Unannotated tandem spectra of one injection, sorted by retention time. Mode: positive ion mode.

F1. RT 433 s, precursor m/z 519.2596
m_z: [104.9566, 184.8647, 186.9717, 226.8543, 266.8751, 346.7783, 516.4564, 517.3655, 519.2576]
height: [10.85, 9.88, 5.49, 1.74, 1.80, 2.06, 1.84, 1.80, 100.00]

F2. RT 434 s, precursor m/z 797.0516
m_z: [738.7556, 753.0172, 753.2696, 753.5186, 753.7700, 754.0149, 775.2750, 778.7891, 795.5372, 797.0503]
height: [8.21, 49.18, 59.07, 52.34, 27.94, 12.16, 7.60, 9.76, 7.87, 100.00]

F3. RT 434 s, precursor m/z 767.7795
m_z: [685.4373, 753.0159, 753.2690, 753.5209, 753.7704, 764.2726, 764.5252, 764.7759, 765.0259, 767.7781]
height: [46.29, 34.84, 56.45, 45.02, 27.39, 70.17, 70.36, 34.55, 24.16, 100.00]

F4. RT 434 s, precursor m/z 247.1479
m_z: [83.0201, 107.0249, 120.0467, 124.0539, 125.0581, 148.0562, 165.0860, 184.8630, 189.0951]
height: [3.05, 8.97, 3.99, 100.00, 5.02, 14.54, 4.07, 12.31, 2.83]

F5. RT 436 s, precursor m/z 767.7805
m_z: [685.4355, 753.0194, 753.2718, 753.5185, 753.7682, 764.0255, 764.2735, 764.5252, 764.7770, 767.7777]
height: [56.65, 40.96, 47.31, 59.34, 42.66, 22.49, 62.13, 58.48, 51.80, 100.00]

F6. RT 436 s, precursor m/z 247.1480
m_z: [80.9073, 83.0217, 107.0235, 124.0538, 125.0568, 148.0563, 149.0567, 165.0881, 184.8628, 189.0900]
height: [5.06, 8.49, 5.98, 100.00, 7.78, 23.45, 5.66, 16.98, 16.65, 5.39]

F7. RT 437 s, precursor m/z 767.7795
m_z: [685.4338, 753.0173, 753.2687, 753.5209, 753.7692, 764.0323, 764.2730, 764.5251, 764.7751, 767.7796]
height: [56.45, 33.69, 36.13, 67.24, 28.81, 21.84, 72.85, 78.32, 68.46, 100.00]

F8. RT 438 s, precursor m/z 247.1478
m_z: [65.9898, 107.0263, 124.0545, 148.0567, 165.0896, 166.9827, 184.8627]
height: [3.88, 16.70, 100.00, 34.64, 5.09, 6.57, 8.87]

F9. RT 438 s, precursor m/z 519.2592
m_z: [104.9558, 172.9540, 176.0396, 184.8635, 186.9731, 224.8642, 284.7986, 320.2487, 517.3638, 519.2578]
height: [12.23, 2.61, 2.30, 8.58, 3.11, 2.19, 2.19, 2.13, 3.74, 100.00]

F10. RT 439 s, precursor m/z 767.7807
m_z: [685.4395, 686.4443, 753.0236, 753.2716, 753.5203, 753.7719, 764.2765, 764.5262, 764.7800, 767.7787]
height: [56.15, 23.99, 24.89, 55.08, 43.38, 25.66, 52.73, 55.52, 35.42, 100.00]

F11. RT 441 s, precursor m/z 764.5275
m_z: [186.9718, 496.3241, 519.2571, 641.9395, 685.4378, 686.4421, 753.0156, 753.2698, 753.5133, 764.5278]
height: [10.35, 9.11, 16.19, 9.99, 88.62, 36.01, 19.46, 18.74, 23.97, 100.00]

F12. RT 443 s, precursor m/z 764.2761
m_z: [102.0914, 186.9728, 519.2570, 583.3882, 685.4336, 686.4437, 753.0168, 753.2615, 753.5197, 764.2719]
height: [13.53, 13.23, 16.37, 14.59, 75.73, 37.57, 15.94, 18.23, 17.50, 100.00]

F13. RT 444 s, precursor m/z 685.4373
m_z: [90.9393, 104.9557, 184.8648, 186.9711, 228.9630, 284.8020, 346.7775, 519.2567, 520.2661, 685.4375]
height: [0.53, 1.19, 1.21, 1.78, 0.66, 0.53, 0.80, 5.43, 2.37, 100.00]

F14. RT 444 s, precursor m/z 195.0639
m_z: [83.0196, 109.0054, 110.0358, 123.0109, 138.0353, 154.0466, 195.0641]
height: [13.12, 5.48, 20.35, 16.04, 100.00, 4.16, 25.81]

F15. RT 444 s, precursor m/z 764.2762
m_z: [102.0916, 519.2552, 554.3638, 685.4325, 686.4434, 753.2705, 753.5152, 761.0189, 761.5413, 764.2747]
height: [8.83, 20.73, 10.55, 84.23, 28.91, 32.20, 19.87, 9.11, 8.97, 100.00]

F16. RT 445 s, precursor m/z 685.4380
m_z: [104.9580, 184.8643, 186.9698, 228.9629, 266.8766, 366.8059, 519.2575, 520.2610, 647.3679, 685.4376]
height: [1.04, 1.69, 1.24, 0.89, 0.55, 0.68, 6.52, 1.94, 0.65, 100.00]

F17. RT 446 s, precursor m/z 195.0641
m_z: [69.0009, 81.0046, 82.0129, 83.0198, 110.0363, 123.0094, 138.0351, 154.0439, 195.0653]
height: [3.83, 3.59, 3.69, 6.66, 28.64, 23.71, 100.00, 5.46, 25.85]

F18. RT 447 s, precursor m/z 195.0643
m_z: [83.0212, 109.0053, 110.0367, 123.0083, 138.0355, 139.0382, 195.0650]
height: [5.00, 4.67, 30.96, 18.02, 100.00, 5.66, 22.49]

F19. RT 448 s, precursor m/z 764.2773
m_z: [184.8637, 186.9691, 519.2587, 685.4387, 686.4446, 753.0174, 753.2687, 761.4382, 762.4239, 764.2763]
height: [9.06, 12.05, 15.31, 92.04, 30.42, 9.63, 13.45, 16.20, 9.89, 100.00]

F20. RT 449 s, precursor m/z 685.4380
m_z: [104.9565, 184.8657, 186.9708, 268.9817, 355.0685, 519.2582, 520.2649, 685.4375]
height: [1.10, 1.47, 1.24, 0.56, 0.67, 4.29, 0.93, 100.00]

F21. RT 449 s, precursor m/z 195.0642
m_z: [81.0030, 83.0190, 110.0359, 123.0102, 138.0351, 139.0391, 195.0645]
height: [4.17, 16.64, 37.99, 22.60, 100.00, 7.45, 41.80]

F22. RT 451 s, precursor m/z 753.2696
m_z: [438.2779, 519.2562, 685.4400, 686.4389, 738.5098, 738.7579, 739.0115, 739.2624, 739.5021, 753.2689]
height: [2.83, 4.71, 8.70, 7.26, 7.54, 8.73, 5.15, 4.31, 3.30, 100.00]

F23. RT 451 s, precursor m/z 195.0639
m_z: [110.0351, 123.0095, 138.0356, 195.0627]
height: [26.59, 12.54, 100.00, 26.54]

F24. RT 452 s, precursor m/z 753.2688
m_z: [415.9312, 438.2794, 519.2576, 685.4321, 686.4440, 738.5011, 738.7583, 739.0066, 739.2541, 753.2686]
height: [3.61, 3.53, 5.68, 10.51, 6.73, 7.50, 7.92, 11.33, 5.91, 100.00]

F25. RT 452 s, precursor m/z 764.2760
m_z: [102.0921, 228.9645, 438.2822, 519.2550, 685.4377, 686.4408, 753.0201, 753.2706, 753.5143, 764.2767]
height: [22.22, 12.87, 15.69, 28.34, 100.00, 33.28, 20.95, 30.30, 13.94, 89.75]

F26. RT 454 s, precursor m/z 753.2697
m_z: [519.2627, 583.3926, 685.4370, 686.4430, 738.5043, 738.7562, 739.0074, 739.2568, 739.5068, 753.2670]
height: [3.28, 2.91, 7.90, 6.27, 6.68, 9.81, 6.77, 4.78, 3.61, 100.00]

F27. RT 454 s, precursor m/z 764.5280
m_z: [102.0922, 496.3213, 519.2574, 685.4368, 686.4402, 687.4489, 753.0214, 753.2692, 753.5247, 764.5220]
height: [20.11, 10.82, 16.07, 93.58, 27.21, 13.90, 28.88, 32.79, 19.08, 100.00]

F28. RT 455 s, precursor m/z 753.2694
m_z: [380.2357, 519.2582, 685.4382, 686.4412, 738.5045, 738.7534, 739.0132, 739.2610, 739.5107, 753.2683]
height: [3.07, 3.77, 9.15, 4.67, 6.34, 7.96, 8.47, 5.87, 3.85, 100.00]

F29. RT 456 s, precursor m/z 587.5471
m_z: [104.9564, 107.9302, 166.9830, 176.0394, 184.8630, 186.9711, 519.2598, 520.2591, 585.5383, 587.5479]
height: [3.93, 0.83, 0.86, 1.82, 2.58, 2.42, 9.61, 3.04, 2.22, 100.00]

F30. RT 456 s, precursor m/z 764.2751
m_z: [102.0919, 268.9826, 415.9263, 519.2567, 685.4370, 686.4387, 753.0269, 753.2700, 753.5233, 764.2751]
height: [18.23, 9.17, 8.75, 8.64, 73.63, 27.76, 13.40, 29.57, 11.87, 100.00]

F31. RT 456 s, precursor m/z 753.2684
m_z: [519.2612, 525.3491, 685.4329, 686.4453, 738.5139, 738.7601, 739.0077, 739.2595, 739.5099, 753.2686]
height: [4.39, 4.26, 15.61, 6.06, 6.93, 9.09, 12.63, 4.05, 6.30, 100.00]

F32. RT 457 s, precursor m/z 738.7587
m_z: [186.9689, 228.9633, 268.9809, 519.2553, 587.5363, 670.4550, 735.0975, 735.2958, 735.5043, 738.7585]
height: [3.98, 4.97, 7.11, 5.24, 4.82, 3.82, 7.30, 9.29, 5.16, 100.00]

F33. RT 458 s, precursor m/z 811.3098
m_z: [764.5334, 767.5275, 767.7762, 768.0342, 768.2808, 796.5514, 796.8016, 797.0477, 797.3041, 811.3120]
height: [10.98, 14.15, 18.12, 18.66, 11.14, 9.76, 11.54, 14.77, 8.65, 100.00]

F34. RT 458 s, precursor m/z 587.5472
m_z: [104.9574, 172.9556, 176.0376, 184.8617, 186.9713, 254.9650, 266.8786, 519.2578, 520.2572, 587.5468]
height: [3.82, 1.19, 1.71, 4.42, 4.33, 1.51, 1.61, 11.22, 5.16, 100.00]

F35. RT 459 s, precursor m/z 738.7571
m_z: [104.9563, 186.9704, 228.9617, 254.9637, 268.9805, 519.2539, 554.3666, 735.3069, 735.5093, 738.7573]
height: [6.27, 10.93, 9.79, 7.70, 4.89, 13.78, 8.03, 6.65, 5.56, 100.00]

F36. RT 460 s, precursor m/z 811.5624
m_z: [753.2678, 767.5273, 767.7794, 768.0318, 768.2809, 796.5565, 796.7983, 797.0465, 797.3091, 811.5609]
height: [10.65, 12.85, 18.48, 18.77, 14.44, 10.10, 17.75, 18.34, 9.68, 100.00]

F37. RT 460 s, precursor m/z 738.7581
m_z: [186.9744, 228.9613, 254.9655, 268.9828, 409.2565, 415.9293, 496.3210, 519.2535, 587.5446, 738.7551]
height: [5.80, 5.42, 7.62, 6.11, 5.29, 6.07, 4.64, 8.01, 4.72, 100.00]

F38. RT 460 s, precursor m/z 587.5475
m_z: [104.9557, 172.9511, 175.0074, 176.0401, 184.8623, 186.9706, 519.2546, 520.2600, 585.5302, 587.5472]
height: [3.56, 4.57, 1.93, 1.80, 5.19, 4.77, 16.26, 5.32, 3.01, 100.00]

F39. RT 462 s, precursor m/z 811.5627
m_z: [764.5271, 767.5281, 767.7768, 768.0321, 768.2833, 768.5329, 796.5477, 796.8035, 797.0510, 811.5615]
height: [7.72, 12.49, 22.14, 17.40, 12.23, 7.90, 8.50, 14.59, 10.10, 100.00]

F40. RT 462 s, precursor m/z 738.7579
m_z: [104.9571, 254.9655, 268.9827, 438.2789, 519.2519, 583.4009, 587.5471, 723.8977, 735.1041, 738.7585]
height: [6.12, 10.07, 6.78, 6.27, 7.24, 6.58, 5.75, 7.09, 5.70, 100.00]

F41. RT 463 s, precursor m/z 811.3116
m_z: [764.2695, 764.5284, 767.5304, 767.7787, 768.0315, 768.2852, 796.8047, 797.0500, 797.3073, 811.3109]
height: [9.94, 10.05, 13.67, 26.37, 17.98, 13.32, 15.72, 19.59, 9.59, 100.00]

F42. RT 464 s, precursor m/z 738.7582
m_z: [104.9556, 186.9692, 240.9457, 254.9614, 268.9788, 519.2540, 583.3952, 735.1031, 735.3241, 738.7570]
height: [7.47, 8.76, 6.48, 6.30, 7.18, 6.25, 9.92, 6.13, 7.76, 100.00]

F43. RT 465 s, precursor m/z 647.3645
m_z: [104.9552, 162.0232, 184.8654, 186.9707, 228.9601, 254.9654, 268.9840, 608.4191, 609.4318, 647.3648]
height: [2.82, 1.76, 2.68, 4.79, 1.75, 1.31, 1.32, 4.79, 1.34, 100.00]

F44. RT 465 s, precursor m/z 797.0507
m_z: [753.0159, 753.2673, 753.5184, 753.7702, 754.0130, 778.5353, 778.7873, 793.2938, 793.5474, 797.0513]
height: [46.91, 66.39, 70.28, 45.89, 24.66, 9.86, 10.63, 11.43, 12.81, 100.00]

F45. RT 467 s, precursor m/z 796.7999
m_z: [647.3629, 753.0168, 753.2689, 753.5202, 753.7692, 754.0261, 754.2703, 778.7853, 793.5457, 796.8018]
height: [10.34, 27.86, 55.91, 55.32, 40.80, 15.59, 12.21, 9.72, 9.11, 100.00]

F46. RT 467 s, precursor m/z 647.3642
m_z: [104.9567, 172.9529, 176.0406, 184.8623, 186.9724, 228.9647, 268.9805, 608.4170, 609.4255, 647.3638]
height: [4.55, 3.98, 3.07, 3.24, 3.79, 4.67, 3.91, 14.32, 3.86, 100.00]

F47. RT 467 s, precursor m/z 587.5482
m_z: [104.9578, 172.9539, 175.0060, 176.0408, 184.8662, 186.9704, 268.9831, 519.2594, 520.2610, 587.5475]
height: [6.99, 5.04, 1.97, 2.73, 4.24, 5.19, 2.16, 28.32, 8.97, 100.00]

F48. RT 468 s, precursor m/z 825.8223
m_z: [811.0591, 811.3104, 811.5579, 811.8112, 822.3182, 822.5699, 822.8165, 823.0623, 823.3262, 825.8220]
height: [24.52, 40.94, 33.76, 27.08, 32.93, 49.19, 37.18, 28.86, 17.54, 100.00]

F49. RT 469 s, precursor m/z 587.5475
m_z: [104.9554, 172.9563, 176.0389, 184.8623, 186.9719, 254.9639, 519.2557, 520.2598, 585.5325, 587.5465]
height: [6.13, 2.39, 2.55, 2.89, 6.52, 3.18, 16.71, 8.38, 4.59, 100.00]

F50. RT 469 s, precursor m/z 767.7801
m_z: [685.4365, 686.4395, 753.0220, 753.2677, 753.5192, 753.7688, 764.2759, 764.5247, 764.7781, 767.7780]
height: [51.46, 26.68, 36.28, 56.74, 43.14, 28.39, 51.90, 48.34, 41.21, 100.00]

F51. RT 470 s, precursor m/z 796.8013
m_z: [753.0168, 753.2670, 753.5212, 753.7714, 754.0195, 778.5352, 778.7819, 793.2956, 793.5417, 796.7993]
height: [32.54, 58.11, 57.52, 38.01, 17.08, 9.01, 8.33, 8.62, 14.87, 100.00]

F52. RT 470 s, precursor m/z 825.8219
m_z: [811.0591, 811.3149, 811.5609, 811.8134, 822.0658, 822.3138, 822.5656, 822.8208, 823.0662, 825.8224]
height: [19.16, 51.96, 50.55, 43.25, 20.59, 47.91, 65.16, 55.69, 49.09, 100.00]

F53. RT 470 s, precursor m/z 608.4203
m_z: [104.9557, 132.9553, 176.0427, 184.8618, 186.9708, 196.9726, 268.9818, 398.9719, 605.4053, 608.4203]
height: [5.26, 1.64, 1.50, 1.83, 6.47, 1.29, 1.77, 1.29, 1.95, 100.00]

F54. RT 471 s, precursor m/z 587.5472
m_z: [104.9562, 176.0385, 184.8657, 186.9708, 254.9654, 474.3058, 519.2596, 520.2577, 585.5280, 587.5460]
height: [7.31, 4.89, 3.06, 8.78, 3.75, 3.73, 20.25, 6.84, 2.53, 100.00]

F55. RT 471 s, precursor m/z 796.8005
m_z: [753.0167, 753.2687, 753.5198, 753.7737, 754.0210, 778.7930, 779.0454, 793.3041, 793.5476, 796.8018]
height: [49.46, 57.06, 74.56, 39.53, 26.29, 13.45, 11.16, 13.22, 11.86, 100.00]

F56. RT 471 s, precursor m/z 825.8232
m_z: [811.0618, 811.3105, 811.5620, 811.8117, 812.0660, 822.3251, 822.5710, 822.8174, 823.0684, 825.8224]
height: [23.83, 37.18, 40.55, 35.77, 20.19, 41.80, 54.98, 45.12, 30.69, 100.00]

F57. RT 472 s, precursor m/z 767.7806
m_z: [685.4397, 686.4439, 753.0175, 753.2697, 753.5190, 753.7725, 764.2751, 764.5282, 764.7775, 767.7795]
height: [57.81, 19.42, 32.74, 57.13, 46.58, 29.93, 54.20, 53.56, 31.10, 100.00]

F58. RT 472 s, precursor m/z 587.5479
m_z: [104.9557, 172.9540, 184.8637, 186.9722, 519.2600, 520.2635, 521.2656, 585.4465, 585.5417, 587.5474]
height: [8.94, 4.84, 2.94, 9.90, 20.17, 5.57, 3.78, 6.10, 2.75, 100.00]

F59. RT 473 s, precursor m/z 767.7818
m_z: [685.4379, 686.4410, 753.0182, 753.2692, 753.5192, 753.7712, 764.2795, 764.5258, 764.7765, 767.7783]
height: [59.72, 26.29, 33.42, 46.58, 31.10, 31.64, 46.34, 60.79, 31.25, 100.00]

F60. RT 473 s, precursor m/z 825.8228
m_z: [811.0638, 811.3130, 811.5598, 811.8148, 822.0697, 822.3227, 822.5667, 822.8199, 823.0675, 825.8240]
height: [26.56, 37.48, 41.24, 33.98, 22.40, 40.06, 64.70, 56.98, 24.71, 100.00]

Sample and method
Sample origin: Paenibacillus
MS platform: impact HD
Preparation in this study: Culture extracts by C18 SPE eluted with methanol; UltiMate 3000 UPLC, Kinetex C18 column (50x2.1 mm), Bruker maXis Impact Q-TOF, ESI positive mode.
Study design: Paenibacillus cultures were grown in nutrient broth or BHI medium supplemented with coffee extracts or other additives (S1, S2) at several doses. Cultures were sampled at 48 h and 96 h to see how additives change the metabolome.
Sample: material: bacterial culture extract; treatment: coffee extract; medium: Nutrient Broth; time: 96 h
Project: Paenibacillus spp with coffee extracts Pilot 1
